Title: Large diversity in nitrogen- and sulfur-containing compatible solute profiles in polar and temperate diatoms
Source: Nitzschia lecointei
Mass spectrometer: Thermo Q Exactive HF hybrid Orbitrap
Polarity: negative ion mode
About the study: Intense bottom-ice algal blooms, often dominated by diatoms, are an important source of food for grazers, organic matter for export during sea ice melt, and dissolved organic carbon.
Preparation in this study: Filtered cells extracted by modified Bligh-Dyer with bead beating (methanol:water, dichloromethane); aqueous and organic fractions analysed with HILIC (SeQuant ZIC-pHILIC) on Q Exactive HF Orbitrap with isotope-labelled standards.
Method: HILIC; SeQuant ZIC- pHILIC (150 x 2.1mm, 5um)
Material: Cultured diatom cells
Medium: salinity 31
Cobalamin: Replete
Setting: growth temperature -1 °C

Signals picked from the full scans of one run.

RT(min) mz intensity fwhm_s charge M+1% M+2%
8.85 146.072 1.3e5 12 - - -
8.85 154.505 1.2e5 26 - - -
8.85 198.078 1.1e5 8 - - -
8.85 173.046 1.0e5 8 - - -
8.85 210.078 6.5e4 7 - - -
8.85 81.045 6.2e4 5 - - -
8.88 227.431 1.0e5 22 - - -
8.88 126.902 6.8e4 11 - - -
8.88 209.023 6.4e4 22 - - -
8.90 131.035 3.4e5 8 - - -
8.90 171.067 3.4e5 7 - - -
8.90 121.051 3.3e5 9 - - -
8.90 120.056 3.3e5 7 - - -
8.90 148.051 2.4e5 7 - - -
8.90 89.013 8.4e4 10 - - -
8.90 225.089 5.0e4 6 - - -
8.91 130.888 5.2e5 40 - - -
8.91 130.040 4.3e5 8 - - -
8.91 96.975 2.5e5 32 - - -
8.91 144.056 1.5e5 12 - - -
8.91 138.986 7.2e4 9 - - -
8.91 194.804 5.4e4 8 - - -
8.93 96.008 6.7e4 5 - - -
8.93 213.073 6.7e4 7 - - -
8.94 154.965 2.2e5 39 - - -
8.94 95.983 5.9e4 14 - - -
8.94 164.034 5.5e4 13 - - -
8.94 115.039 5.4e4 6 - - -
8.96 256.094 1.1e5 15 - - -
8.96 213.948 5.6e4 17 - - -
8.97 564.276 9.9e4 12 - - -
8.97 155.102 7.6e4 14 - - -
8.97 73.028 4.7e4 25 - - -
8.99 155.037 1.6e5 17 - - -
8.99 152.986 1.2e5 26 - - -
8.99 116.071 7.4e4 28 - - -
9.00 159.001 1.0e5 48 - - -
9.02 60.983 3.4e5 8 - - -
9.02 60.957 6.5e4 11 - - -
9.06 146.072 8.2e4 12 - - -
9.08 325.184 5.0e4 10 - - -
9.10 99.925 5.1e4 6 - - -
9.10 92.959 4.2e4 15 - - -
9.11 61.027 6.8e4 19 - - -
9.13 96.921 1.6e5 92 - - -
9.13 311.169 5.8e4 12 - - -
9.13 138.986 5.2e4 7 - - -
9.13 119.060 4.0e4 6 - - -
9.14 107.035 5.2e5 6 - - -
9.14 133.051 2.2e5 8 - - -
9.14 172.027 7.2e4 8 - - -
9.14 96.056 5.1e4 7 - - -
9.14 161.082 4.8e4 8 - - -
9.14 100.039 3.2e4 7 - - -
9.16 65.013 2.7e5 9 - - -
9.17 184.062 5.8e4 19 - - -
9.17 182.093 4.0e4 9 - - -
9.17 120.019 3.8e4 16 - - -
9.17 227.093 1.9e4 7 - - -
9.19 60.983 2.9e5 7 - - -
9.19 460.993 2.9e4 7 - - -
9.20 130.040 3.5e5 14 - - -
9.20 270.112 6.4e4 12 - - -
9.20 355.984 2.8e4 13 - - -
9.22 233.155 4.4e4 18 - - -
9.22 354.986 4.3e4 13 - - -
9.23 60.979 5.2e4 16 - - -
9.23 61.998 4.5e4 10 - - -
9.25 228.070 4.3e4 9 - - -
9.27 144.869 1.5e5 35 - - -
9.27 182.012 7.0e4 16 - - -
9.27 148.863 5.4e4 25 - - -
9.27 837.340 4.9e4 6 - - -
9.27 91.966 4.0e4 12 - - -
9.28 155.910 9.5e4 25 - - -
9.28 61.005 5.3e4 7 - - -
9.28 462.990 4.6e4 9 - - -
9.28 171.138 3.4e4 13 - - -
9.28 249.056 3.0e4 7 - - -
9.28 111.926 2.5e4 11 - - -
9.30 146.035 5.5e4 18 - - -
9.30 130.956 4.8e4 27 - - -
9.30 114.919 4.0e4 21 - - -
9.30 188.100 2.5e4 7 - - -
9.31 232.924 1.0e5 20 - - -
9.31 250.049 5.0e4 18 - - -
9.31 328.484 4.8e4 9 - - -
9.31 329.483 4.5e4 9 - - -
9.31 111.055 4.1e4 5 - - -
9.31 119.034 3.2e4 8 - - -
9.31 127.014 3.1e4 6 - - -
9.33 105.018 1.9e5 20 - - -
9.33 99.925 3.7e4 7 - - -
9.33 152.871 2.9e4 7 - - -
9.33 113.034 2.8e4 10 - - -
9.34 187.097 2.4e5 21 - - -
9.34 197.973 1.4e5 17 - - -
9.34 157.907 6.2e4 30 - - -
9.34 258.921 3.5e4 9 - - -
9.36 78.918 3.5e5 4 - - -
